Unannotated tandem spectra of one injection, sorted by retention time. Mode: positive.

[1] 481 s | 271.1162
	'145.102','552'
	'211.129','763'
	'225.087','447'
	'230.141','999'
	'231.129','973'
	'254.221','684'
	'255.249','500'
	'271.118','789'

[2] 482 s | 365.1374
	'81.065','93'
	'90.976','86'
	'137.020','104'
	'148.009','73'
	'162.915','104'
	'172.021','69'
	'175.141','73'
	'195.954','90'
	'200.105','104'
	'208.863','73'
	'213.895','90'
	'226.922','104'
	'226.948','124'
	'238.052','97'
	'257.904','62'
	'300.816','111'
	'306.023','62'
	'309.166','80'
	'321.222','69'
	'354.296','83'
	'363.077','73'
	'365.135','999'

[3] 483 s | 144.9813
	'85.043','170'
	'103.050','134'
	'104.046','112'
	'104.059','97'
	'121.966','999'
	'123.966','79'
	'144.982','216'

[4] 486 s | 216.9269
	'80.946','974'
	'90.971','924'
	'119.089','524'
	'121.102','999'
	'134.074','399'
	'174.112','724'
	'200.120','649'
	'200.184','874'

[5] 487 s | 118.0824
	'91.053','216'
	'94.945','999'
	'105.015','311'

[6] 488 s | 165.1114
	'81.044','41'
	'107.064','58'
	'120.080','49'
	'122.072','41'
	'124.087','999'
	'125.073','86'
	'125.107','49'
	'146.050','42'
	'147.090','69'
	'148.088','85'
	'149.072','56'
	'165.110','257'

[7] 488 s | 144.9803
	'104.046','42'
	'121.966','999'
	'131.965','129'
	'144.984','293'

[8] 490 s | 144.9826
	'85.038','124'
	'117.960','49'
	'121.966','999'
	'131.962','62'
	'132.950','47'
	'144.981','654'

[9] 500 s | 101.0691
	'83.070','39'
	'101.071','999'

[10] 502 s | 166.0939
	'107.059','124'
	'124.043','50'
	'124.087','999'
	'125.073','117'
	'148.087','129'
	'150.070','56'

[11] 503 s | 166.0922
	'85.041','43'
	'107.060','114'
	'124.086','999'
	'125.073','127'
	'148.090','89'

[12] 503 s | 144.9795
	'85.041','43'
	'87.016','46'
	'104.046','128'
	'121.966','999'
	'122.970','93'
	'131.963','310'
	'144.981','277'

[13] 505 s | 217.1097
	'80.948','274'
	'90.979','56'
	'120.076','84'
	'147.077','56'
	'148.085','53'
	'152.984','41'
	'176.107','74'
	'189.009','56'
	'217.106','999'

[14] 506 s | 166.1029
	'84.044','37'
	'85.041','50'
	'97.079','38'
	'124.088','805'
	'125.078','56'
	'139.084','35'
	'148.089','65'
	'149.090','45'
	'150.068','66'
	'166.100','999'

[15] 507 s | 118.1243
	'75.060','320'
	'76.040','164'
	'89.069','234'
	'94.948','211'
	'100.102','203'
	'118.122','999'

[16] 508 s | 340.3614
	'80.948','56'
	'94.078','39'
	'113.059','47'
	'121.101','52'
	'149.131','73'
	'163.078','47'
	'164.151','65'
	'174.071','71'
	'191.100','45'
	'199.005','69'
	'225.070','45'
	'226.968','54'
	'268.170','91'
	'271.878','54'
	'273.144','45'
	'281.158','52'
	'282.201','43'
	'282.829','43'
	'298.262','60'
	'298.313','45'
	'338.110','421'
	'340.357','999'

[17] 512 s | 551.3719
	'87.040','83'
	'132.993','92'
	'140.077','80'
	'148.009','83'
	'163.002','80'
	'167.040','74'
	'184.900','115'
	'190.908','83'
	'205.103','89'
	'267.187','103'
	'269.300','72'
	'287.193','123'
	'298.351','123'
	'313.197','172'
	'315.024','74'
	'374.438','94'
	'379.252','72'
	'385.740','200'
	'500.937','74'
	'504.308','94'
	'506.741','86'
	'551.375','999'

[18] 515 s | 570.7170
	'87.042','136'
	'117.090','281'
	'168.044','141'
	'184.885','121'
	'215.150','340'
	'244.163','165'
	'273.185','136'
	'281.107','179'
	'281.960','121'
	'284.817','315'
	'336.931','126'
	'337.120','145'
	'352.804','141'
	'401.005','199'
	'436.752','141'
	'482.759','155'
	'504.271','155'
	'520.042','170'
	'554.441','126'
	'567.371','228'
	'568.363','131'
	'570.719','999'

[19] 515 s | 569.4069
	'81.030','320'
	'85.097','384'
	'117.093','346'
	'133.083','307'
	'176.138','461'
	'184.889','448'
	'186.125','538'
	'202.901','346'
	'216.150','384'
	'226.954','999'
	'253.879','410'
	'255.234','346'
	'266.894','333'
	'284.816','359'
	'307.951','397'
	'316.986','474'
	'327.129','320'
	'337.098','410'
	'352.798','359'
	'383.266','435'
	'554.390','346'
	'567.344','500'

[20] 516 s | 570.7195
	'80.947','43'
	'81.029','102'
	'117.092','85'
	'133.085','50'
	'147.017','42'
	'160.114','47'
	'168.957','35'
	'169.030','63'
	'184.885','80'
	'242.849','66'
	'244.167','77'
	'311.304','36'
	'313.225','38'
	'323.713','45'
	'331.213','38'
	'335.194','50'
	'390.236','39'
	'469.299','38'
	'470.304','36'
	'531.314','60'
	'568.136','36'
	'570.717','999'

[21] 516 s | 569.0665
	'81.031','802'
	'117.090','726'
	'139.071','409'
	'184.889','515'
	'215.095','484'
	'226.955','999'
	'234.187','454'
	'244.162','454'
	'259.941','409'
	'273.178','439'
	'282.278','726'
	'283.286','575'
	'284.812','560'
	'310.317','666'
	'351.214','379'
	'360.247','560'
	'380.254','424'
	'389.268','424'
	'430.913','424'
	'436.973','484'
	'545.374','545'
	'569.060','424'

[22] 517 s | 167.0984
	'83.058','47'
	'85.050','44'
	'108.999','45'
	'120.020','45'
	'124.086','999'
	'125.085','199'
	'126.075','55'
	'149.036','45'
	'149.073','60'
	'150.080','45'
	'167.101','267'

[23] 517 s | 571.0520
	'81.029','95'
	'117.094','133'
	'175.130','88'
	'184.888','54'
	'186.118','54'
	'195.973','60'
	'215.147','281'
	'218.914','48'
	'228.821','54'
	'233.175','58'
	'244.169','83'
	'290.158','59'
	'329.197','46'
	'380.254','52'
	'457.801','54'
	'457.901','49'
	'545.388','61'
	'565.521','51'
	'567.869','55'
	'568.576','56'
	'569.316','48'
	'571.054','999'

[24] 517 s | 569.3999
	'81.031','999'
	'99.083','406'
	'117.090','933'
	'118.087','406'
	'157.102','318'
	'158.963','307'
	'175.138','549'
	'186.123','329'
	'215.148','351'
	'244.102','351'
	'248.160','395'
	'268.973','395'
	'275.090','351'
	'311.300','384'
	'350.800','318'
	'359.048','318'
	'372.239','406'
	'389.222','318'
	'402.732','329'
	'485.396','318'
	'539.881','428'
	'563.353','318'

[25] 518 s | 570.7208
	'81.031','69'
	'117.088','83'
	'157.107','43'
	'186.121','59'
	'215.144','52'
	'244.163','81'
	'248.155','45'
	'267.177','34'
	'291.221','39'
	'302.206','83'
	'336.927','38'
	'360.835','35'
	'380.242','43'
	'487.313','35'
	'547.074','42'
	'563.388','66'
	'565.361','42'
	'570.718','999'

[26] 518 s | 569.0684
	'81.031','428'
	'117.086','472'
	'137.132','395'
	'155.082','329'
	'157.102','406'
	'175.129','593'
	'186.125','406'
	'215.144','758'
	'226.954','845'
	'233.171','351'
	'247.837','724'
	'248.166','999'
	'267.181','648'
	'291.215','340'
	'325.222','351'
	'362.925','845'
	'430.908','362'
	'438.285','373'
	'447.663','406'
	'486.442','417'
	'563.383','384'
	'566.565','439'

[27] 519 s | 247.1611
	'80.948','86'
	'124.087','999'
	'137.127','48'
	'148.087','138'
	'149.088','52'
	'150.053','41'
	'165.124','50'

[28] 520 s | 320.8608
	'82.943','111'
	'104.963','87'
	'172.082','55'
	'181.925','67'
	'184.892','175'
	'185.889','84'
	'195.980','102'
	'239.116','47'
	'252.872','58'
	'253.886','55'
	'260.831','76'
	'277.913','67'
	'279.118','50'
	'285.186','73'
	'319.165','999'

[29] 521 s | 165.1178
	'83.062','52'
	'107.059','85'
	'124.087','999'
	'125.082','69'
	'148.087','215'
	'149.089','45'

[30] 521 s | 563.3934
	'81.030','186'
	'90.975','173'
	'117.090','156'
	'169.034','152'
	'175.137','169'
	'185.888','129'
	'190.021','142'
	'215.151','115'
	'226.949','237'
	'281.300','268'
	'282.277','200'
	'282.827','224'
	'311.308','122'
	'344.754','119'
	'352.799','129'
	'362.927','142'
	'429.285','125'
	'515.007','224'
	'515.331','122'
	'516.319','122'
	'560.373','244'
	'561.319','999'

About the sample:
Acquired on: impact
Study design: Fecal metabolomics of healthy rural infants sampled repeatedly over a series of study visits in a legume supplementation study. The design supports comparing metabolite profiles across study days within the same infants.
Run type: blank
Method: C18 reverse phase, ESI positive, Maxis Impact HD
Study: Malawi Legume Study
Repository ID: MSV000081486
